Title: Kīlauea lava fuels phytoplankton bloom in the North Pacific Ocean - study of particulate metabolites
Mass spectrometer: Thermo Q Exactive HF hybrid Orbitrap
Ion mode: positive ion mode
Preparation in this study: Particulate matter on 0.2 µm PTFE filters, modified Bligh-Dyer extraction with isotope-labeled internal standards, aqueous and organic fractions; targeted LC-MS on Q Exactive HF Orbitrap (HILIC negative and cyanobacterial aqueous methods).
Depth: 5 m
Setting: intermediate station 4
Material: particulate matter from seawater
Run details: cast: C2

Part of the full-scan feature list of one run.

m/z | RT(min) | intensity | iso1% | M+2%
180.575 | 1.58 | 6.2e4 | - | -
225.123 | 1.58 | 5.2e4 | - | -
280.993 | 1.58 | 4.6e4 | - | -
208.575 | 1.58 | 4.5e4 | - | -
167.070 | 1.58 | 3.5e4 | - | -
222.625 | 1.58 | 6.0e4 | - | -
280.129 | 1.58 | 4.1e4 | - | -
214.064 | 1.58 | 3.7e4 | - | -
214.900 | 1.59 | 4.2e4 | - | -
161.096 | 1.59 | 3.8e4 | - | -
111.522 | 1.59 | 6.2e4 | - | -
149.956 | 1.59 | 4.5e4 | - | -
167.107 | 1.60 | 7.7e4 | - | -
168.010 | 1.61 | 3.6e4 | - | -
276.913 | 1.61 | 3.5e4 | - | -
131.974 | 1.61 | 8.9e5 | - | -
172.996 | 1.61 | 4.9e4 | - | -
163.042 | 1.62 | 1.1e5 | - | -
208.119 | 1.62 | 5.3e4 | - | -
152.071 | 1.62 | 3.7e4 | - | -
231.170 | 1.62 | 1.4e5 | - | -
258.097 | 1.62 | 5.3e4 | - | -
328.233 | 1.63 | 4.3e5 | 17 | -
114.967 | 1.63 | 5.5e4 | - | -
321.131 | 1.63 | 4.3e4 | - | -
298.111 | 1.63 | 4.1e4 | - | -
216.049 | 1.63 | 7.3e4 | - | -
195.064 | 1.63 | 3.6e4 | - | -
148.112 | 1.64 | 4.7e4 | - | -
125.071 | 1.65 | 3.8e4 | - | -
120.024 | 1.65 | 9.1e5 | - | -
100.510 | 1.65 | 1.2e5 | - | -
299.160 | 1.65 | 6.3e4 | - | -
183.988 | 1.65 | 6.1e4 | - | -
213.284 | 1.65 | 4.3e4 | - | -
214.900 | 1.65 | 3.9e4 | - | -
139.988 | 1.66 | 3.4e5 | - | -
115.964 | 1.66 | 2.8e5 | - | -
226.053 | 1.66 | 1.6e5 | - | -
360.223 | 1.66 | 1.2e5 | - | -
141.984 | 1.66 | 9.7e4 | - | -
346.186 | 1.66 | 6.2e4 | - | -
193.013 | 1.66 | 4.1e4 | - | -
184.961 | 1.66 | 4.1e4 | - | -
176.972 | 1.67 | 6.4e5 | - | -
319.136 | 1.67 | 1.7e5 | - | -
294.145 | 1.67 | 1.1e5 | - | -
237.123 | 1.67 | 1.1e5 | - | -
365.178 | 1.67 | 3.9e4 | - | -
208.575 | 1.67 | 3.7e4 | - | -
314.181 | 1.67 | 2.7e5 | - | -
297.154 | 1.67 | 1.0e5 | - | -
265.148 | 1.67 | 5.1e4 | - | -
180.574 | 1.67 | 5.0e4 | - | -
156.102 | 1.67 | 3.9e4 | - | -
94.006 | 1.67 | 3.4e4 | - | -
342.212 | 1.68 | 7.2e4 | - | -
192.138 | 1.68 | 3.5e4 | - | -
128.951 | 1.69 | 5.6e5 | - | -
130.967 | 1.69 | 3.4e5 | - | -
146.961 | 1.69 | 1.6e5 | - | -
223.097 | 1.69 | 8.9e4 | - | -
213.110 | 1.69 | 6.0e4 | - | -
224.012 | 1.69 | 4.0e4 | - | -
301.888 | 1.69 | 3.6e4 | - | -
184.986 | 1.70 | 1.9e5 | - | -
302.196 | 1.70 | 1.5e5 | - | -
126.956 | 1.70 | 3.9e4 | - | -
128.071 | 1.70 | 5.5e4 | - | -
291.120 | 1.70 | 3.6e4 | - | -
157.974 | 1.71 | 3.5e4 | - | -
196.116 | 1.72 | 3.5e4 | - | -
133.975 | 1.72 | 7.7e4 | - | -
180.575 | 1.72 | 4.6e4 | - | -
303.884 | 1.73 | 2.2e5 | - | -
94.546 | 1.73 | 2.0e5 | - | -
177.055 | 1.73 | 1.3e5 | - | -
245.136 | 1.73 | 7.5e4 | - | -
315.119 | 1.73 | 4.6e4 | - | -
111.522 | 1.74 | 6.8e4 | - | -
135.970 | 1.74 | 4.1e4 | - | -
328.160 | 1.75 | 4.6e4 | - | -
216.095 | 1.75 | 1.2e5 | - | -
281.150 | 1.75 | 6.9e4 | - | -
167.070 | 1.75 | 3.5e4 | - | -
112.967 | 1.76 | 8.9e4 | - | -
134.063 | 1.76 | 6.0e4 | - | -
238.201 | 1.76 | 4.6e4 | - | -
230.140 | 1.76 | 3.6e4 | - | -
215.125 | 1.77 | 6.7e5 | 10 | -
110.522 | 1.77 | 1.9e5 | - | -
275.889 | 1.77 | 1.3e5 | - | -
117.960 | 1.77 | 1.1e5 | - | -
141.984 | 1.77 | 1.1e5 | - | -
193.143 | 1.77 | 9.8e4 | - | -
173.957 | 1.77 | 3.5e4 | - | -
270.134 | 1.78 | 2.4e5 | 16 | -
115.076 | 1.78 | 6.7e4 | - | -
111.522 | 1.78 | 5.4e4 | - | -
173.959 | 1.78 | 4.2e4 | - | -
180.574 | 1.78 | 4.1e4 | - | -
295.129 | 1.79 | 1.7e5 | - | -
169.998 | 1.79 | 7.4e4 | - | -
140.996 | 1.79 | 4.1e4 | - | -
174.977 | 1.79 | 4.6e4 | - | -
222.626 | 1.80 | 5.0e4 | - | -
156.991 | 1.81 | 2.8e5 | - | -
99.014 | 1.81 | 9.0e4 | - | -
186.956 | 1.81 | 5.3e5 | - | -
284.149 | 1.82 | 9.1e4 | - | -
297.897 | 1.83 | 3.4e4 | - | -
216.096 | 1.84 | 1.2e5 | - | -
97.008 | 1.84 | 5.2e4 | - | -
99.513 | 1.84 | 3.0e5 | - | -
180.574 | 1.84 | 4.8e4 | - | -
158.118 | 1.85 | 3.6e4 | - | -
111.117 | 1.85 | 3.4e4 | - | -
124.041 | 1.86 | 4.2e5 | - | -
111.522 | 1.87 | 5.5e4 | - | -
151.096 | 1.87 | 3.6e4 | - | -
213.284 | 1.88 | 4.2e4 | - | -
214.900 | 1.88 | 4.1e4 | - | -
385.110 | 1.88 | 2.9e5 | 12 | -
407.092 | 1.88 | 7.6e4 | - | -
167.070 | 1.88 | 3.9e4 | - | -
173.959 | 1.88 | 3.7e4 | - | -
259.100 | 1.89 | 1.1e5 | - | -
197.081 | 1.89 | 4.0e4 | - | -
180.574 | 1.90 | 4.0e4 | - | -
193.013 | 1.90 | 3.7e4 | - | -
167.069 | 1.90 | 4.1e4 | - | -
422.203 | 1.90 | 3.5e4 | - | -
141.984 | 1.91 | 1.0e5 | - | -
171.101 | 1.92 | 6.6e4 | - | -
155.975 | 1.92 | 4.7e4 | - | -
180.574 | 1.93 | 4.2e4 | - | -
209.119 | 1.94 | 1.2e5 | - | -
147.066 | 1.94 | 5.4e4 | - | -
207.110 | 1.94 | 3.9e4 | - | -
213.284 | 1.94 | 3.9e4 | - | -
104.009 | 1.94 | 3.5e4 | - | -
192.093 | 1.94 | 1.1e5 | - | -
227.079 | 1.94 | 8.9e4 | - | -
159.092 | 1.94 | 6.2e4 | - | -
130.065 | 1.94 | 5.2e4 | - | -
230.098 | 1.94 | 5.0e4 | - | -
214.900 | 1.94 | 3.6e4 | - | -
141.984 | 1.95 | 1.1e5 | - | -
146.060 | 1.95 | 1.0e5 | - | -
144.081 | 1.95 | 7.0e4 | - | -
179.086 | 1.95 | 4.3e4 | - | -
132.081 | 1.95 | 4.0e4 | - | -
227.175 | 1.96 | 4.7e4 | - | -
94.546 | 1.97 | 1.4e5 | - | -
216.095 | 1.97 | 1.1e5 | - | -
172.996 | 1.97 | 4.8e4 | - | -
135.945 | 1.98 | 3.8e4 | - | -
180.574 | 1.98 | 3.8e4 | - | -
214.064 | 1.99 | 4.6e4 | - | -
216.096 | 2.00 | 1.2e5 | - | -
193.013 | 2.00 | 4.8e4 | - | -
111.522 | 2.01 | 5.8e4 | - | -
99.014 | 2.01 | 8.6e4 | - | -
246.170 | 2.01 | 5.1e4 | - | -
171.102 | 2.01 | 5.0e4 | - | -
141.984 | 2.03 | 1.2e5 | - | -
180.990 | 2.03 | 8.5e4 | - | -
273.127 | 2.03 | 4.7e4 | - | -
124.041 | 2.03 | 3.9e5 | - | -
222.627 | 2.05 | 4.0e4 | - | -
189.016 | 2.05 | 3.7e4 | - | -
168.096 | 2.05 | 1.5e5 | 19 | -
121.028 | 2.05 | 4.4e4 | - | -
287.034 | 2.05 | 4.0e4 | - | -
144.021 | 2.05 | 3.9e4 | - | -
210.998 | 2.05 | 3.7e4 | - | -
150.085 | 2.06 | 1.4e5 | - | -
190.078 | 2.06 | 3.8e4 | - | -
167.034 | 2.06 | 8.0e4 | - | -
111.522 | 2.06 | 5.2e4 | - | -
246.007 | 2.06 | 4.9e4 | - | -
164.534 | 2.06 | 3.7e4 | - | -
153.026 | 2.06 | 3.5e4 | - | -
94.547 | 2.07 | 1.5e5 | - | -
169.086 | 2.08 | 6.3e4 | - | -
213.284 | 2.08 | 3.7e4 | - | -
214.900 | 2.08 | 3.6e4 | - | -
171.101 | 2.09 | 6.0e4 | - | -
167.070 | 2.09 | 3.8e4 | - | -
327.201 | 2.10 | 5.5e5 | 15 | -
349.183 | 2.10 | 3.8e5 | 16 | -
372.259 | 2.10 | 2.4e5 | 19 | -
141.054 | 2.10 | 3.5e4 | - | -
200.991 | 2.11 | 6.7e4 | - | -
253.191 | 2.11 | 6.8e4 | - | -
298.097 | 2.12 | 2.0e5 | - | -
240.054 | 2.12 | 5.6e4 | - | -
111.522 | 2.12 | 5.1e4 | - | -
186.112 | 2.12 | 4.2e4 | - | -
180.575 | 2.12 | 3.6e4 | - | -
314.092 | 2.13 | 1.3e5 | 23 | -
143.070 | 2.13 | 7.3e4 | - | -
183.063 | 2.13 | 4.9e4 | - | -
229.072 | 2.13 | 4.8e4 | - | -
141.984 | 2.14 | 1.1e5 | - | -
181.988 | 2.14 | 5.5e4 | - | -
94.546 | 2.15 | 1.3e5 | - | -
136.076 | 2.15 | 6.2e4 | - | -
404.249 | 2.16 | 5.7e4 | - | -
282.116 | 2.16 | 5.4e4 | - | -
214.064 | 2.16 | 4.2e4 | - | -
358.207 | 2.17 | 2.4e5 | 17 | -
141.984 | 2.17 | 8.1e4 | - | -
363.162 | 2.17 | 6.8e4 | - | -
171.101 | 2.18 | 5.4e4 | - | -
341.181 | 2.18 | 4.9e4 | - | -
212.092 | 2.18 | 3.9e4 | - | -
124.041 | 2.19 | 3.5e5 | - | -
180.575 | 2.19 | 3.8e4 | - | -
227.175 | 2.19 | 1.8e5 | - | -
216.096 | 2.20 | 1.1e5 | - | -
222.628 | 2.21 | 4.2e4 | - | -
94.547 | 2.21 | 1.2e5 | - | -
284.149 | 2.23 | 2.6e5 | 17 | -
141.984 | 2.23 | 9.0e4 | - | -
217.097 | 2.23 | 4.1e4 | - | -
203.176 | 2.24 | 4.2e4 | - | -
158.118 | 2.24 | 1.9e5 | - | -
180.099 | 2.24 | 5.1e4 | - | -
124.041 | 2.25 | 3.4e5 | - | -
95.086 | 2.25 | 1.8e5 | - | -
161.969 | 2.25 | 3.5e4 | - | -
180.574 | 2.26 | 4.0e4 | - | -
214.115 | 2.27 | 5.2e4 | - | -
372.186 | 2.27 | 5.0e4 | - | -
126.972 | 2.28 | 1.6e5 | - | -
159.965 | 2.29 | 6.1e4 | - | -
141.984 | 2.29 | 7.8e4 | - | -
171.101 | 2.29 | 4.4e4 | - | -
90.507 | 2.29 | 3.6e4 | - | -
174.112 | 2.31 | 1.5e5 | - | -
156.102 | 2.31 | 1.1e5 | - | -
128.107 | 2.31 | 8.3e4 | - | -
219.170 | 2.31 | 6.8e4 | - | -
216.095 | 2.32 | 1.1e5 | - | -
141.983 | 2.32 | 1.0e5 | - | -
196.095 | 2.32 | 6.2e4 | - | -
98.014 | 2.32 | 5.0e4 | - | -
293.081 | 2.32 | 4.4e4 | - | -
252.054 | 2.32 | 4.4e4 | - | -
155.070 | 2.32 | 7.2e4 | - | -
147.099 | 2.33 | 1.9e5 | - | -
298.042 | 2.33 | 3.7e4 | - | -
111.021 | 2.34 | 6.5e5 | - | -
245.186 | 2.34 | 1.1e5 | - | -
160.987 | 2.34 | 3.6e4 | - | -
173.959 | 2.34 | 3.5e4 | - | -
104.107 | 2.35 | 3.5e4 | - | -
139.982 | 2.35 | 6.9e4 | - | -
172.996 | 2.35 | 5.3e4 | - | -
111.522 | 2.36 | 6.3e4 | - | -
121.095 | 2.36 | 5.7e4 | - | -
146.092 | 2.36 | 4.8e4 | - | -
149.956 | 2.36 | 4.7e4 | - | -
181.127 | 2.36 | 4.6e4 | - | -
118.073 | 2.36 | 4.2e4 | - | -
171.101 | 2.36 | 4.0e4 | - | -
166.136 | 2.36 | 5.8e5 | 5 | -
134.093 | 2.36 | 1.3e5 | - | -
216.095 | 2.36 | 1.2e5 | - | -
164.126 | 2.37 | 3.4e5 | - | -
132.004 | 2.37 | 1.1e5 | - | -
180.574 | 2.37 | 4.0e4 | - | -
116.002 | 2.38 | 4.0e5 | - | -
124.041 | 2.38 | 3.2e5 | - | -
245.159 | 2.38 | 1.2e5 | - | -
146.093 | 2.38 | 1.1e5 | - | -
177.132 | 2.38 | 4.1e4 | - | -
120.089 | 2.38 | 3.7e4 | - | -
141.983 | 2.38 | 9.3e4 | - | -
172.977 | 2.38 | 8.1e4 | - | -
222.625 | 2.38 | 6.3e4 | - | -
141.054 | 2.38 | 3.6e4 | - | -
204.967 | 2.39 | 7.9e4 | - | -
160.133 | 2.39 | 2.4e5 | - | -
142.123 | 2.39 | 1.4e5 | - | -
179.086 | 2.39 | 6.2e4 | - | -
182.115 | 2.39 | 5.0e4 | - | -
151.091 | 2.40 | 1.7e5 | 18 | -
205.191 | 2.40 | 4.4e4 | - | -
197.097 | 2.40 | 1.6e5 | - | -
216.096 | 2.40 | 1.2e5 | - | -
94.547 | 2.41 | 1.2e5 | - | -
111.522 | 2.42 | 5.3e4 | - | -
295.165 | 2.43 | 5.1e4 | - | -
254.987 | 2.43 | 3.6e4 | - | -
111.522 | 2.45 | 5.1e4 | - | -
171.101 | 2.46 | 4.6e4 | - | -
190.072 | 2.46 | 1.6e5 | - | -
141.983 | 2.48 | 9.8e4 | - | -
265.155 | 2.48 | 4.9e4 | - | -
171.101 | 2.49 | 4.4e4 | - | -
99.014 | 2.50 | 6.7e4 | - | -
108.518 | 2.50 | 4.9e4 | - | -
99.014 | 2.51 | 8.7e4 | - | -
200.972 | 2.53 | 1.8e5 | - | -
195.993 | 2.53 | 1.5e5 | - | -
166.991 | 2.53 | 5.0e4 | - | -
101.097 | 2.53 | 4.0e4 | - | -
124.041 | 2.54 | 2.9e5 | - | -
306.181 | 2.54 | 4.0e4 | - | -
112.018 | 2.54 | 2.9e5 | - | -
178.991 | 2.54 | 1.1e5 | - | -
324.192 | 2.54 | 9.2e4 | - | -
111.522 | 2.54 | 5.8e4 | - | -
214.064 | 2.54 | 4.7e4 | - | -
125.964 | 2.55 | 7.7e4 | - | -
154.967 | 2.55 | 3.9e4 | - | -
219.047 | 2.56 | 4.0e5 | - | -
228.069 | 2.56 | 3.6e5 | - | -
228.105 | 2.56 | 6.4e4 | - | -
176.554 | 2.56 | 4.3e5 | - | -
215.090 | 2.56 | 2.7e5 | - | -
142.996 | 2.56 | 5.5e4 | - | -
252.045 | 2.56 | 3.9e4 | - | -
231.116 | 2.57 | 5.4e5 | 12 | 6
340.072 | 2.57 | 4.1e4 | - | -
370.066 | 2.57 | 3.5e4 | - | -
259.148 | 2.58 | 4.0e5 | 15 | -
124.041 | 2.58 | 2.7e5 | - | -
354.033 | 2.58 | 9.6e4 | - | -
102.013 | 2.59 | 1.6e5 | - | -
316.053 | 2.59 | 5.9e4 | - | -
245.186 | 2.59 | 1.0e5 | - | -
171.101 | 2.59 | 4.6e4 | - | -
255.011 | 2.60 | 9.1e4 | - | -
220.051 | 2.60 | 5.9e4 | - | -
217.089 | 2.60 | 2.0e5 | - | -
184.540 | 2.60 | 7.2e4 | - | -
185.042 | 2.60 | 3.5e4 | - | -
148.018 | 2.61 | 3.6e5 | - | -
295.165 | 2.61 | 4.7e4 | - | -
167.055 | 2.62 | 4.5e4 | - | -
180.574 | 2.62 | 4.4e4 | - | -
298.042 | 2.62 | 3.7e4 | - | -
141.984 | 2.62 | 9.3e4 | - | -
99.014 | 2.62 | 7.2e4 | - | -
191.031 | 2.62 | 4.0e4 | - | -
124.041 | 2.63 | 2.7e5 | - | -
216.096 | 2.63 | 1.7e5 | - | -
159.011 | 2.63 | 5.8e4 | - | -
142.004 | 2.64 | 8.4e4 | - | -
213.283 | 2.64 | 5.9e4 | - | -
214.900 | 2.64 | 5.6e4 | - | -
291.106 | 2.64 | 4.4e4 | - | -
122.019 | 2.64 | 4.2e5 | - | -
206.067 | 2.64 | 1.1e5 | - | -
99.014 | 2.65 | 6.7e4 | - | -
324.192 | 2.65 | 1.2e5 | - | -
222.626 | 2.66 | 5.1e4 | - | -
274.122 | 2.66 | 3.6e4 | - | -
141.984 | 2.69 | 8.4e4 | - | -
111.522 | 2.69 | 5.7e4 | - | -
171.101 | 2.70 | 4.0e4 | - | -
173.959 | 2.70 | 3.6e4 | - | -
172.996 | 2.72 | 4.6e4 | - | -
124.041 | 2.74 | 2.5e5 | - | -
245.159 | 2.74 | 1.1e5 | - | -
199.997 | 2.74 | 4.0e4 | - | -
172.996 | 2.74 | 3.6e4 | - | -
141.984 | 2.75 | 8.0e4 | - | -
214.064 | 2.77 | 5.3e4 | - | -
99.532 | 2.77 | 4.4e5 | - | -
99.014 | 2.78 | 7.7e4 | - | -
371.228 | 2.79 | 2.3e5 | 21 | -
180.575 | 2.80 | 3.8e4 | - | -
393.209 | 2.80 | 1.6e5 | 19 | -
213.284 | 2.80 | 4.2e4 | - | -
416.286 | 2.81 | 1.4e5 | 27 | -
141.984 | 2.81 | 8.5e4 | - | -
245.096 | 2.81 | 3.9e4 | - | -
111.522 | 2.82 | 5.7e4 | - | -
173.959 | 2.82 | 3.5e4 | - | -
208.097 | 2.83 | 6.1e4 | - | -
171.102 | 2.83 | 4.4e4 | - | -
225.123 | 2.84 | 5.0e4 | - | -
214.064 | 2.84 | 4.1e4 | - | -
263.926 | 2.85 | 3.9e4 | - | -
223.097 | 2.85 | 9.3e4 | - | -
150.014 | 2.86 | 4.3e5 | 5 | -
216.095 | 2.87 | 1.4e5 | - | -
222.626 | 2.87 | 4.7e4 | - | -
172.996 | 2.87 | 3.8e4 | - | -
171.101 | 2.90 | 3.8e4 | - | -
329.134 | 2.91 | 1.8e5 | 17 | -
402.233 | 2.91 | 1.6e5 | 21 | -
169.122 | 2.91 | 1.1e5 | - | -
99.014 | 2.91 | 6.5e4 | - | -
94.547 | 2.91 | 6.3e4 | - | -
146.093 | 2.91 | 7.4e4 | - | -
